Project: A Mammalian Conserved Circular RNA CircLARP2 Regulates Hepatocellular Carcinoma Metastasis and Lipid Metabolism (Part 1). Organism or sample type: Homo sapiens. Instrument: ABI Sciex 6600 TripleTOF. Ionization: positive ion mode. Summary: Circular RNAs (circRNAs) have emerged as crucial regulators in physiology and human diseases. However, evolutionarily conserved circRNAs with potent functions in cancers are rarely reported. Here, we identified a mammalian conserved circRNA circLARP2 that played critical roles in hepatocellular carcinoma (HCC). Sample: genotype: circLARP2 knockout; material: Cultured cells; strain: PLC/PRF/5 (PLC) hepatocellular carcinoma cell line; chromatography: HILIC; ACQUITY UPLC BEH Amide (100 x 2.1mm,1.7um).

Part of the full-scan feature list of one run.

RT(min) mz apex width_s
15.66 989.8008 3.6e6 10
15.66 522.5601 2.7e6 8
15.67 727.6196 2.3e7 7
15.67 722.6644 7.8e6 6
15.67 687.6269 7.4e6 6
15.67 423.3823 5.5e6 8
15.67 339.2889 4.7e6 8
15.67 750.6956 4.1e6 7
15.67 743.5940 3.9e6 9
15.69 753.6354 2.5e6 8
15.71 675.5892 4.0e6 7
15.71 1359.9315 2.1e6 11
15.73 993.8349 2.1e6 12
15.73 1446.9489 1.7e6 9
15.76 622.6487 2.6e6 6
15.78 605.5495 2.7e6 15
15.78 1008.7850 1.9e6 5
15.78 963.7274 1.7e6 7
15.78 1407.9290 1.6e6 7
15.79 1385.9484 3.7e6 8
15.79 740.6741 2.3e6 7
15.81 1473.9764 2.0e6 9
15.81 712.6433 1.9e6 7
15.83 887.6867 1.5e7 7
15.83 903.6611 1.0e7 7
15.83 766.6901 4.7e6 10
15.83 738.6592 3.7e6 7
15.83 885.6717 3.7e6 7
15.83 666.6747 2.6e6 8
15.85 865.7048 8.3e6 6
15.85 681.6321 6.1e6 6
15.85 618.6537 3.8e6 6
15.85 863.6893 2.9e6 7
15.85 658.6461 2.9e6 6
15.85 268.2994 2.6e6 6
15.85 880.7158 2.5e6 6
15.85 858.6919 2.0e6 7
15.87 910.7601 5.1e6 8
15.87 909.7484 4.7e6 7
15.87 908.7472 4.7e6 7
15.87 864.6936 2.6e6 7
15.87 587.5024 1.8e6 13
15.88 1411.9667 2.3e6 7
15.90 700.6564 1.1e7 7
15.90 1369.9124 3.5e6 10
15.92 292.2992 5.3e6 6
15.92 310.3097 3.1e6 12
15.92 1439.8990 1.9e6 13
15.93 1347.9310 9.2e6 9
15.93 642.6534 7.2e6 7
15.93 521.4556 6.1e6 12
15.93 1364.9576 5.7e6 9
15.93 792.7056 5.7e6 13
15.93 764.6746 4.0e6 15
15.93 264.2680 3.6e6 8
15.93 1417.9082 3.6e6 8
15.93 1440.9886 3.5e6 10
15.93 723.7330 2.2e6 7
15.93 722.7117 2.2e6 7
15.93 1004.8234 1.7e6 11
15.95 597.4865 3.7e6 13
15.97 1395.9279 2.3e7 10
15.97 955.8181 1.3e7 8
15.97 818.7213 3.9e6 17
15.97 790.6900 3.2e6 15
15.97 1411.8828 1.7e6 5
15.98 815.6981 7.2e6 22
15.98 1467.0042 3.7e6 10
15.98 1030.8392 1.6e6 10
16.00 981.8337 9.4e6 9
16.00 549.4847 6.6e6 13
16.00 1443.9217 4.0e6 9
16.00 943.8174 3.5e6 7
16.00 894.8081 3.3e6 7
16.00 814.6319 1.8e6 22
16.01 533.5254 2.1e7 7
16.01 760.5833 1.9e7 31
16.01 786.5990 7.8e6 31
16.01 732.5523 4.2e6 31
16.01 623.5021 3.3e6 11
16.01 920.8246 3.0e6 11
16.01 367.3351 2.7e6 5
16.01 814.6853 2.1e6 19
16.01 914.7526 1.8e6 10
16.01 1471.9517 1.8e6 14
16.03 816.7030 5.4e6 20
16.03 788.6136 5.0e6 31
16.03 1450.9785 4.9e6 15
16.03 858.7285 4.2e6 11
16.03 1437.9032 2.5e6 8
16.03 718.5724 1.7e6 57
16.03 772.6200 1.6e6 28
16.04 1445.0156 2.4e7 12
16.04 886.7596 4.4e6 15
16.04 630.6173 2.0e6 27
16.04 1465.9136 2.0e6 12
16.06 1128.3139 4.6e6 7
16.08 1129.3147 5.9e6 6
16.08 860.7436 3.5e6 12
16.08 817.7078 2.5e6 36
16.08 747.6075 2.1e6 57
16.08 733.5557 2.0e6 21
16.11 1447.9572 1.8e7 8
16.11 1014.8077 2.7e6 8
16.11 1040.8236 2.2e6 9
16.13 1469.9358 3.0e6 7
16.13 868.7367 2.3e6 7
16.13 840.7059 1.9e6 6
16.14 599.5022 2.2e7 11
16.14 894.7519 4.0e6 7
16.14 866.7226 2.9e6 5
16.14 518.4924 2.0e6 8
16.16 1451.9937 1.6e7 7
16.16 1409.9429 8.3e6 9
16.16 680.6902 7.8e6 6
16.16 1361.9471 4.4e6 8
16.16 1378.9731 2.6e6 8
16.16 1498.0625 2.2e6 8
16.16 535.4712 2.1e6 10
16.16 752.6748 2.1e6 8
16.16 776.7473 1.9e6 8
16.16 1435.0265 1.7e6 9
16.16 1383.9267 1.6e6 8
16.17 1387.9625 2.2e7 7
16.17 561.4868 1.3e7 10
16.17 1405.9921 1.1e7 8
16.17 1469.0195 1.1e7 8
16.17 780.7058 3.0e6 8
16.17 920.7687 2.8e6 9
16.17 650.6797 2.5e6 6
16.17 892.7374 2.4e6 9
16.17 1493.0199 1.9e6 17
16.17 649.5175 1.8e6 11
16.19 1473.9725 5.2e6 9
16.19 806.7217 2.7e6 12
16.19 724.7159 2.0e6 6
16.21 589.5180 7.5e6 15
16.21 778.6902 2.0e6 14
16.23 1413.9775 1.6e7 9
16.23 1432.0079 1.0e7 9
16.23 674.6795 2.8e6 12
16.24 1435.9583 6.6e6 7
16.24 991.8160 5.1e6 7
16.24 902.7547 3.3e6 11
16.24 1460.0375 2.4e6 11
16.24 1457.9386 1.9e6 6
16.26 995.8495 1.7e7 10
16.28 587.5021 5.5e6 11
16.29 755.6509 4.0e6 6
16.29 729.6351 3.2e6 8
16.31 1021.8649 5.9e6 10
16.31 1440.0001 5.5e6 7
16.31 778.7268 4.9e6 5
16.31 451.4138 4.7e6 6
16.31 928.7709 4.6e6 11
16.31 1461.9758 2.0e6 6
16.32 715.6582 5.0e6 6
16.32 1458.0234 4.2e6 7
16.32 1445.9377 3.2e6 5
16.34 1397.9428 9.1e6 5
16.34 750.6954 7.2e6 6
16.34 339.2887 6.4e6 10
16.34 1349.9462 4.3e6 6
16.34 752.7101 4.1e6 8
16.34 1366.9722 3.1e6 5
16.34 1047.8803 2.2e6 16
16.34 597.4863 2.0e6 10
16.34 1371.9284 1.8e6 3
16.34 918.7532 1.6e6 16
16.35 1392.9885 2.2e7 6
16.35 1449.0405 1.0e7 12
16.35 625.5178 4.5e6 18
16.35 725.6829 3.4e6 6
16.35 663.6269 2.3e6 4
16.36 689.6428 6.9e6 7
16.36 425.3975 6.1e6 6
16.36 842.7216 3.9e6 14
16.36 1495.0345 2.7e6 19
16.36 698.6639 2.1e6 6
16.36 888.6804 2.0e6 3
16.37 936.7777 5.9e6 6
16.37 950.7950 3.1e6 6
16.37 589.4240 3.0e6 6
16.37 531.4912 3.0e6 6
16.37 427.2832 2.8e6 6
16.37 259.2414 2.5e6 6
16.37 285.2569 2.4e6 6
16.37 964.8091 2.4e6 6
16.37 313.2882 2.4e6 5
16.37 653.6009 2.2e6 6
16.37 968.7667 2.2e6 6
16.37 489.4448 2.1e6 5
16.37 245.1166 2.0e6 6
16.37 799.6362 2.0e6 6
16.37 257.2257 1.7e6 6
16.38 781.6110 2.7e7 5
16.38 907.7265 2.7e7 6
16.38 549.4868 2.4e7 12
16.38 713.5486 2.3e7 6
16.38 535.3773 2.2e7 6
16.38 645.4861 1.7e7 5
16.38 399.2521 1.4e7 6
16.38 577.4242 1.3e7 6
16.38 591.4395 1.2e7 6
16.38 845.6786 1.2e7 6
16.38 509.3616 1.1e7 6
16.38 523.3772 9.5e6 6
16.38 667.6164 9.3e6 6
16.38 613.5696 7.7e6 6
16.38 901.6451 7.6e6 6
16.38 373.2365 7.4e6 6
16.38 545.5071 6.3e6 6
16.38 795.6274 6.3e6 5
16.38 922.7654 6.3e6 6
16.38 251.1272 6.0e6 6
16.38 724.6798 5.2e6 9
16.38 387.2521 5.1e6 6
16.38 550.5910 5.0e6 4
16.38 477.4446 5.0e6 5
16.38 507.3461 4.9e6 6
16.38 753.5795 4.9e6 5
16.38 617.4553 4.6e6 5
16.38 327.3040 4.4e6 5
16.38 409.3819 4.4e6 6
16.38 231.1010 4.4e6 6
16.38 219.1010 4.3e6 6
16.38 463.4291 4.3e6 5
16.38 395.3663 4.0e6 6
16.38 495.3460 3.9e6 5
16.38 341.3196 3.8e6 5
16.38 521.3616 3.7e6 6
16.38 657.4856 3.7e6 6
16.38 235.0958 3.5e6 6
16.38 245.2258 3.4e6 5
16.38 699.5331 3.3e6 6
16.38 205.0854 3.3e6 6
16.38 725.5486 3.2e6 5
16.38 421.3818 3.0e6 3
16.38 439.2833 2.9e6 6
16.38 478.4485 2.7e6 5
16.38 381.3504 2.7e6 7
16.38 251.2001 2.7e6 203
16.38 271.2413 2.6e6 6
16.38 679.6163 2.5e6 5
16.38 453.2989 2.5e6 6
16.38 994.7840 2.4e6 6
16.38 367.2259 2.4e6 6
16.38 367.3350 2.3e6 6
16.38 449.3041 2.3e6 5
16.38 215.1788 2.3e6 6
16.38 233.1165 2.2e6 6
16.38 385.2363 2.2e6 6
16.38 407.3660 2.2e6 6
16.38 794.6144 2.1e6 5
16.38 299.2724 2.0e6 6
16.38 203.1061 2.0e6 3
16.38 277.1427 1.9e6 6
16.38 345.2052 1.9e6 5
16.38 906.7303 1.8e6 6
16.38 211.0959 1.8e6 6
16.38 371.2207 1.8e6 4
16.38 217.0853 1.7e6 6
16.39 603.4396 2.1e7 6
16.39 671.5019 1.9e7 6
16.39 467.3147 1.7e7 6
16.39 739.5640 1.6e7 6
16.39 727.5644 1.2e7 6
16.39 237.1115 1.1e7 6
16.39 659.5021 1.1e7 6
16.39 455.3148 1.0e7 5
16.39 441.2991 1.0e7 5
16.39 767.5962 8.1e6 6
16.39 331.1897 7.6e6 6
16.39 263.1272 7.4e6 6
16.39 831.6631 7.2e6 6
16.39 685.5171 4.6e6 6
16.39 643.4709 4.0e6 6
16.39 758.7364 3.9e6 6
16.39 549.3927 3.6e6 5
16.39 481.3303 3.6e6 6
16.39 533.5074 3.5e6 5
16.39 631.4700 3.3e6 6
16.39 776.7468 3.1e6 9
16.39 381.2414 3.1e6 6
16.39 319.1898 3.1e6 6
16.39 217.1945 3.0e6 6
16.39 563.4082 2.9e6 6
16.39 449.4135 2.8e6 4
16.39 339.3037 2.6e6 6
16.39 750.7315 2.6e6 6
16.39 223.0958 2.5e6 5
16.39 543.4914 2.4e6 6
16.39 793.6124 2.4e6 6
16.39 221.1165 2.4e6 5
16.39 299.1634 2.1e6 5
16.39 275.1269 2.1e6 5
16.39 564.4122 1.9e6 4
16.39 475.4292 1.9e6 6
16.39 711.5329 1.8e6 6
16.39 287.1632 1.7e6 6
16.39 235.1321 1.7e6 5
16.39 229.1945 1.6e6 4
16.39 393.3502 1.6e6 5
16.40 807.6266 6.1e6 6
16.40 413.2675 2.7e6 6
16.40 231.2101 2.6e6 4
16.40 1503.0962 2.3e6 13
16.40 273.2568 2.2e6 6
16.40 524.4742 1.9e6 7
16.40 353.3193 1.9e6 6
16.40 201.1632 1.7e6 5
16.40 325.2884 1.6e6 5
16.40 423.2885 1.6e6 4
16.42 605.5408 5.0e6 13
16.42 1202.3319 3.8e6 6
16.42 203.1789 2.7e6 8
16.42 1476.0652 2.5e6 5
16.42 606.6532 1.6e6 4
16.43 740.6747 1.5e7 5
16.43 495.4401 9.2e6 7
16.43 467.4086 6.3e6 6
16.43 1204.3318 4.8e6 5
16.43 523.4714 3.4e6 9
16.43 784.7528 2.8e6 8
16.43 777.7505 2.3e6 8
16.43 1032.8543 1.6e6 6
16.44 573.4866 2.6e7 9
16.44 521.4554 2.1e7 8
16.44 493.4241 1.1e7 7
16.44 370.3539 3.3e6 8
16.44 1058.8702 1.8e6 4
16.44 814.6322 1.7e6 27
16.46 664.6952 2.9e6 7
16.46 771.6452 2.2e6 7
16.46 665.6979 2.1e6 4
16.47 1465.9392 2.4e6 7
16.47 843.7258 2.3e6 15
16.47 718.8150 2.2e6 6
16.47 1073.8971 2.0e6 16
16.49 797.6615 4.3e6 11
16.49 758.5682 3.2e6 26
16.49 371.2937 2.1e6 5
16.50 1475.9855 1.6e7 7
16.50 599.5020 1.1e7 9
16.50 1499.0655 1.1e7 8
16.50 983.8494 8.2e6 6
16.50 1009.8652 5.8e6 8
16.50 519.4397 5.3e6 9
16.50 802.7057 5.2e6 6
16.50 1471.9570 1.9e6 9
16.50 1123.9121 1.8e6 5
16.52 627.5334 1.0e7 10
16.52 971.8484 9.4e6 6
16.52 1035.8813 4.1e6 8
16.52 688.6951 3.1e6 6
16.52 830.7232 1.8e6 13
16.54 1389.9774 8.2e6 8
16.54 1408.0070 4.5e6 8
16.54 1411.9585 3.4e6 8
16.54 1097.8956 2.8e6 6
16.55 823.6768 3.1e6 13
16.56 1434.0231 2.1e7 8
16.56 1437.9740 1.5e7 9
16.56 1481.0266 5.2e6 20
16.56 862.7058 4.9e6 5
16.56 970.7840 3.4e6 6
16.56 722.6430 3.2e6 5
16.56 694.6117 2.8e6 5
16.56 886.7594 1.9e6 11
16.58 1497.0504 5.0e6 11
16.58 998.8137 3.1e6 5
16.58 1502.0022 1.9e6 9
16.58 944.7686 1.9e6 6
16.59 1042.8386 4.4e6 7
16.61 844.7370 2.1e7 21
16.61 1459.0348 1.4e7 18
16.61 1487.0661 3.9e6 11
16.62 1442.0093 1.8e7 8
16.62 520.5080 1.8e7 6
16.62 1463.9887 7.8e6 7
16.62 264.2680 4.7e6 7
16.62 744.6489 1.9e6 6
16.62 502.4975 1.9e6 6
16.64 899.7098 5.1e6 4
16.64 518.4924 5.0e6 7
16.64 778.7626 4.7e6 6
16.64 587.5020 3.9e6 9
16.64 763.5981 3.3e6 6
16.64 764.7473 3.2e6 5
16.64 615.5336 3.1e6 9
16.64 849.6930 2.8e6 8
16.64 873.6962 1.8e6 4
16.65 868.7371 1.4e7 6
16.65 786.6737 1.3e7 6
16.65 370.3541 4.4e6 9
16.65 925.7245 3.0e6 5
16.65 785.6595 2.9e6 6
16.65 373.2729 2.3e6 6
16.65 758.6423 2.2e6 7
16.65 649.5175 2.2e6 8
